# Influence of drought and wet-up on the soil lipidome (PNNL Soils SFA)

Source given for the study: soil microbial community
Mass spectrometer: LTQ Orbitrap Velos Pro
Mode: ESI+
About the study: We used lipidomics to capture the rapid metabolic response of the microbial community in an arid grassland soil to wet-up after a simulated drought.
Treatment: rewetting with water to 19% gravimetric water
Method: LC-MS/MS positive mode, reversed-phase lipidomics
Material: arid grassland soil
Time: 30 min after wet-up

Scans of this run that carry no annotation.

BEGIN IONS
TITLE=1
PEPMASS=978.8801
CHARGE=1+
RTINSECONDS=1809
282.294 8
393.365 2
657.779 2
679.659 100
693.709 10
960.124 2
961.121 9
962.015 11
END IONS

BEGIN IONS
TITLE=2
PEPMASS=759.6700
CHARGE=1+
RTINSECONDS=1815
665.676 30
683.672 45
701.681 100
702.305 6
741.805 3
END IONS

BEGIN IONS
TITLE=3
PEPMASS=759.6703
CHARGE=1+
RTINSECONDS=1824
665.660 35
683.642 44
701.654 100
741.796 2
END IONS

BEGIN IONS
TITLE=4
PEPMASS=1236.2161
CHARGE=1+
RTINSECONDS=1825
551.693 6
553.672 13
555.670 6
569.549 3
571.580 5
609.707 9
627.671 26
629.690 10
645.812 10
663.680 100
665.736 26
1200.286 9
1217.643 8
1218.330 73
END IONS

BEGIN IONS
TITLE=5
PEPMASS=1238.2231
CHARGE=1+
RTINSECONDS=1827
554.639 5
627.708 10
628.727 12
629.732 10
646.807 6
663.810 28
664.733 42
665.702 42
666.681 14
667.794 9
1202.319 8
1220.271 100
1220.989 5
1238.232 61
END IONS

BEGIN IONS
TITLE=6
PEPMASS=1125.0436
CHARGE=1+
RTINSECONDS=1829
803.930 8
825.858 7
842.808 5
870.856 5
1065.672 5
1077.341 5
1078.514 6
1081.093 5
1086.266 7
1089.007 15
1090.147 13
1097.993 6
1107.068 100
1107.965 23
END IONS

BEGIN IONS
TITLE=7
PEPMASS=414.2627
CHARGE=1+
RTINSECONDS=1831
97.115 5
200.114 2
201.144 2
215.961 18
217.101 3
255.276 3
259.314 2
273.271 3
283.237 4
297.294 3
301.314 3
395.393 41
396.302 100
397.286 60
END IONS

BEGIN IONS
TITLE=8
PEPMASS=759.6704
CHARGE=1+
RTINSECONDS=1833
665.603 30
683.656 43
701.647 100
702.404 3
741.753 2
END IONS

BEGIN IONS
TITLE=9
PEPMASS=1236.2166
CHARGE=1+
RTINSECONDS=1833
553.702 13
555.694 5
569.788 3
571.703 4
609.713 6
627.786 22
629.795 11
645.662 9
663.690 100
665.662 27
957.741 5
1200.329 5
1218.256 89
1219.046 5
END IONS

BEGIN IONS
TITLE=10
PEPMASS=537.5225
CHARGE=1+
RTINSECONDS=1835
127.092 18
151.052 17
155.166 32
169.162 18
211.225 59
249.275 35
267.255 100
271.274 18
311.276 72
469.356 44
504.242 18
518.895 24
519.503 87
520.204 46
END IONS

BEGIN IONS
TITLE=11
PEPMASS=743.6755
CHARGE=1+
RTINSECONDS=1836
667.682 70
674.405 9
675.439 4
685.678 100
724.860 6
725.729 14
726.602 3
END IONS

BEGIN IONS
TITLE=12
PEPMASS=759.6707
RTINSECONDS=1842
665.726 33
683.673 44
701.701 100
702.458 3
741.601 3
END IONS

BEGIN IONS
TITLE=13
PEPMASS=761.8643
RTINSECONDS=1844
760.641 1
760.862 100
761.126 1
761.196 1
761.256 1
761.387 1
761.447 1
761.511 1
761.654 1
761.864 62
END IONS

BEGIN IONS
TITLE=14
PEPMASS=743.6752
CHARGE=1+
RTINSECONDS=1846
667.641 79
674.353 10
675.370 5
685.034 10
685.695 100
686.384 3
724.894 6
725.711 17
726.539 3
END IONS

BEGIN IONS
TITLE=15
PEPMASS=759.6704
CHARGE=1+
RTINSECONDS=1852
665.614 34
683.630 45
701.634 100
702.346 5
741.743 2
END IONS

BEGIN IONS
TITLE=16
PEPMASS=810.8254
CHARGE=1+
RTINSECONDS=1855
291.252 5
304.265 23
335.362 3
542.595 18
556.628 48
602.680 3
679.886 8
705.495 4
742.505 4
749.718 3
782.643 3
792.097 5
792.995 52
793.690 100
END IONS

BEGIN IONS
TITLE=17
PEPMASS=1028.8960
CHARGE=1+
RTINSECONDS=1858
475.463 3
500.525 5
528.641 2
542.497 7
818.772 2
974.975 9
992.971 29
1010.984 100
1012.022 2
END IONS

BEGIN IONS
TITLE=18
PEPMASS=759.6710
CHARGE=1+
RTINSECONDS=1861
95.085 4
102.127 4
109.100 4
184.074 5
258.931 3
270.201 3
320.367 3
355.301 6
384.325 100
401.352 73
429.783 3
461.466 4
539.384 3
665.597 25
END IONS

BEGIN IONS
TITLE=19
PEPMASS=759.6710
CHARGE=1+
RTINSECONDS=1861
665.648 31
683.679 42
701.694 100
END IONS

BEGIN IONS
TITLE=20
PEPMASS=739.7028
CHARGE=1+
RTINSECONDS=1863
608.787 5
663.751 4
681.709 100
682.397 3
721.676 2
END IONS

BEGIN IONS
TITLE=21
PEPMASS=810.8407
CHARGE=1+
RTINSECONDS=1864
809.839 1
810.334 1
810.406 1
810.475 1
810.542 1
810.606 1
810.841 100
811.139 1
811.200 1
811.277 1
END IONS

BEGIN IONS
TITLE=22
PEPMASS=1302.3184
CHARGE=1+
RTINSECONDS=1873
557.753 5
615.733 16
633.801 7
651.719 19
669.721 13
689.771 6
707.760 14
725.741 27
743.811 32
856.835 6
1228.468 30
1266.322 10
1284.332 100
1302.335 51
END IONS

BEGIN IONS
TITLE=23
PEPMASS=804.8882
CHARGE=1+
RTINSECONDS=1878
272.295 2
282.315 4
296.331 9
300.326 39
301.329 2
328.357 2
356.388 1
786.878 4
787.880 1
804.889 100
END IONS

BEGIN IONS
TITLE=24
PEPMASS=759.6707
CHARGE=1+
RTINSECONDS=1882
665.625 30
683.634 42
701.660 100
END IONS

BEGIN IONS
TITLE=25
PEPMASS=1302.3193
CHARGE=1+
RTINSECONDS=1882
615.681 8
651.688 14
669.738 8
707.759 11
725.711 16
743.878 17
856.755 8
857.763 10
1210.271 9
1228.475 25
1266.339 14
1283.672 16
1284.302 100
1285.280 9
END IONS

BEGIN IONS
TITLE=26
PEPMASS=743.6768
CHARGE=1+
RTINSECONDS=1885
667.058 7
667.673 63
674.303 12
675.435 5
685.581 100
686.430 2
724.753 3
725.607 13
726.479 3
END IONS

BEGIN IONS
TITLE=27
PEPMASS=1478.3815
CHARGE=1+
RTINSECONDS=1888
1478.286 100
END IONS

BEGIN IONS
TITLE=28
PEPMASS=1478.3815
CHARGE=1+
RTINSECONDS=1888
1460.565 44
1461.432 100
1462.382 41
END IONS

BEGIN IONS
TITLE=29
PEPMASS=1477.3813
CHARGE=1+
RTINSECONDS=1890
1476.163 1
1476.310 1
1477.278 100
1477.649 1
END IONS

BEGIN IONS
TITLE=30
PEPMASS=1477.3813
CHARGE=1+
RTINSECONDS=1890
1459.629 33
1460.375 100
END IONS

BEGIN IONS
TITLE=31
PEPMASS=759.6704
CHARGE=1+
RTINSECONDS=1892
665.645 29
683.678 41
701.664 100
702.421 4
END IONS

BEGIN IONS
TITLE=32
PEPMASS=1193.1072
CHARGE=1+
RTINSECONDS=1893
764.744 4
908.941 4
911.114 5
936.895 9
1123.983 4
1124.810 4
1133.115 8
1134.551 5
1137.166 4
1149.394 5
1157.377 9
1161.283 6
1175.171 100
1176.094 11
END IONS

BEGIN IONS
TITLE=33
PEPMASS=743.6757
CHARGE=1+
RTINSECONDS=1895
667.648 74
674.351 13
675.464 4
685.651 100
724.992 5
725.684 11
726.537 5
END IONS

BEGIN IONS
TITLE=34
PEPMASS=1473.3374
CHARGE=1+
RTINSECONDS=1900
1045.079 9
1206.205 8
1404.656 8
1408.398 8
1413.492 7
1414.608 9
1415.592 7
1437.310 7
1441.648 8
1444.354 9
1454.319 25
1455.389 100
1456.222 23
1463.813 7
END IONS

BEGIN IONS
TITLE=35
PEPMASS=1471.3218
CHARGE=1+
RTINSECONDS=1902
1118.221 15
1148.224 20
1180.243 15
1211.991 13
1403.977 14
1407.416 16
1409.061 14
1409.887 14
1414.334 22
1421.801 17
1433.120 13
1453.082 20
1454.219 100
1454.904 52
END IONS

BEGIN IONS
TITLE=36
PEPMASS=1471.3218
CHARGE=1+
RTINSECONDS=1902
747.846 11
941.672 8
1054.761 11
1183.859 14
1214.962 10
1264.363 9
1401.625 12
1405.083 10
1412.379 8
1426.099 11
1430.132 9
1452.442 36
1453.437 100
1454.374 19
END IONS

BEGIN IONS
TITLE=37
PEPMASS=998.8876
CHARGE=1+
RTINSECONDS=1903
470.432 4
510.482 4
512.469 5
528.477 7
546.520 4
788.718 2
944.930 6
962.953 26
980.922 100
981.834 9
END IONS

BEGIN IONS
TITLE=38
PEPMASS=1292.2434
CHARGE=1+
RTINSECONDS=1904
553.557 22
609.624 21
611.679 15
627.733 20
645.612 21
683.651 15
701.639 38
719.677 35
737.666 60
1200.342 23
1218.190 35
1256.296 27
1274.317 100
1292.247 14
END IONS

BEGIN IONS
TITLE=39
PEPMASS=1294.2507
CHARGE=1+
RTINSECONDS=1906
553.594 12
554.639 12
702.685 13
703.701 11
720.737 14
721.695 12
737.714 18
738.731 30
739.694 18
1202.394 21
1220.274 30
1258.298 29
1276.259 100
1294.236 22
END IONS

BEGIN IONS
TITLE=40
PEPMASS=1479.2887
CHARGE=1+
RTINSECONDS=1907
1476.832 1
1477.003 1
1477.184 2
1477.339 2
1477.521 2
1477.688 2
1479.287 100
END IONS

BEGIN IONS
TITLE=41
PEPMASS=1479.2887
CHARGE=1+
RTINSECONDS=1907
1478.539 100
1479.279 40
END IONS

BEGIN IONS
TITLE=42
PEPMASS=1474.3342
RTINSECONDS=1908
665.922 25
673.621 8
746.840 100
747.625 85
1024.793 9
1195.903 10
1331.333 11
1333.550 17
1408.941 12
1442.530 9
1455.126 17
1456.159 52
1457.133 16
1465.938 25
END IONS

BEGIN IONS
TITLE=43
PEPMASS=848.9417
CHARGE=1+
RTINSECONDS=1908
534.597 1
535.600 3
536.604 1
590.660 2
591.663 6
592.667 3
829.929 4
830.934 4
831.931 1
847.321 1
848.941 100
END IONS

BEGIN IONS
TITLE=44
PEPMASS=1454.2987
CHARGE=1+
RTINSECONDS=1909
589.801 7
847.015 100
848.059 40
1091.547 9
1182.187 7
1200.831 7
1366.068 8
1387.855 7
1419.831 8
1423.602 13
1427.378 7
1436.369 18
1437.217 74
1437.817 8
END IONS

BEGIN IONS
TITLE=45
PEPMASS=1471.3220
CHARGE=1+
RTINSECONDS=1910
610.325 19
873.926 13
938.958 16
989.466 13
1093.638 19
1153.418 10
1234.971 36
1391.296 37
1399.766 27
1436.420 23
1443.712 24
1454.486 45
1461.910 25
1471.321 100
END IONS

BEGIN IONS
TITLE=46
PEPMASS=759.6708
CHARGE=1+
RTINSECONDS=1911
665.615 28
683.651 39
701.639 100
END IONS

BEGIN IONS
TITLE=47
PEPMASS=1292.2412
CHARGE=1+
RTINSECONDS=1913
551.615 12
553.572 22
609.612 20
611.669 16
627.700 22
645.643 22
683.679 20
701.720 36
719.735 32
737.664 53
1200.216 19
1218.262 43
1256.274 23
1274.416 100
END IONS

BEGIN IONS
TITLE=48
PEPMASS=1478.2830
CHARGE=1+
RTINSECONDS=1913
1476.147 1
1476.319 1
1476.489 1
1476.654 1
1478.282 100
END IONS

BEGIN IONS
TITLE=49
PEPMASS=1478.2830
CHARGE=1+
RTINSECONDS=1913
1477.448 100
1478.267 58
END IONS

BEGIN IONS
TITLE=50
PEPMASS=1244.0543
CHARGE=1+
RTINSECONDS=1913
151.075 15
165.091 93
285.111 23
297.111 22
549.392 17
561.392 48
563.408 56
565.425 15
711.460 36
809.679 21
827.689 61
829.705 52
977.757 100
1244.053 65
END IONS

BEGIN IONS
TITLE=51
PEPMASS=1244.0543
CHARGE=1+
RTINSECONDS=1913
549.481 5
561.521 8
563.470 6
711.626 4
809.868 8
811.867 5
813.769 19
815.786 17
827.800 100
829.762 68
963.833 11
965.864 5
977.854 77
1226.165 9
END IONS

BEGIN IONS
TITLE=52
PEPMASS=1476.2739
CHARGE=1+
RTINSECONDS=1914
1475.293 1
1475.480 1
1475.619 1
1476.274 100
END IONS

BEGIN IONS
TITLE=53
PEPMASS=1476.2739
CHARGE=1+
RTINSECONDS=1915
1476.486 100
END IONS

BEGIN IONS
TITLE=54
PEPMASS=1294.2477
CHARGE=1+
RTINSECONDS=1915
553.653 10
554.673 10
611.733 9
630.669 10
646.716 10
719.799 10
720.799 13
737.664 11
738.730 23
739.785 17
1202.221 17
1220.356 30
1258.267 23
1276.295 100
END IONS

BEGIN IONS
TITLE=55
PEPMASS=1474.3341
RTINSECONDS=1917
746.873 85
747.675 27
1152.325 11
1336.405 11
1358.884 15
1414.405 27
1415.705 11
1416.576 18
1431.575 15
1438.292 11
1439.282 15
1455.510 27
1456.449 100
1457.410 21
END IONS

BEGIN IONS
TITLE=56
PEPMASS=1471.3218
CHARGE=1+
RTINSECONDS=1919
711.761 13
816.265 14
1078.911 12
1216.516 12
1337.139 22
1354.215 13
1359.865 23
1377.810 15
1403.841 21
1412.711 13
1435.102 21
1439.446 18
1453.255 100
1454.238 24
END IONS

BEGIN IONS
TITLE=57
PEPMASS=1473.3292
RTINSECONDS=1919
529.593 31
666.324 21
895.061 30
929.684 22
1032.020 24
1103.348 25
1182.148 23
1208.113 29
1404.711 24
1425.693 27
1429.544 21
1441.613 31
1455.225 100
1456.461 50
END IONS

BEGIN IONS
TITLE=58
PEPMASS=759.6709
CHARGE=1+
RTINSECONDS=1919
99.103 3
102.127 4
184.071 4
218.118 3
340.831 3
355.299 7
384.326 100
401.352 46
411.179 3
499.198 3
665.605 8
684.662 3
690.442 3
759.671 13
END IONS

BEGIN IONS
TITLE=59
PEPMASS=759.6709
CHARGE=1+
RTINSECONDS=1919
665.016 2
665.703 32
683.669 44
701.663 100
702.308 5
END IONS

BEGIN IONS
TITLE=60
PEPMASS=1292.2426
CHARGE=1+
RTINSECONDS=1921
551.588 18
553.559 21
609.642 16
611.486 13
627.609 19
629.682 12
645.623 27
701.664 35
719.757 25
737.646 56
1200.398 18
1218.370 27
1256.291 30
1274.228 100
END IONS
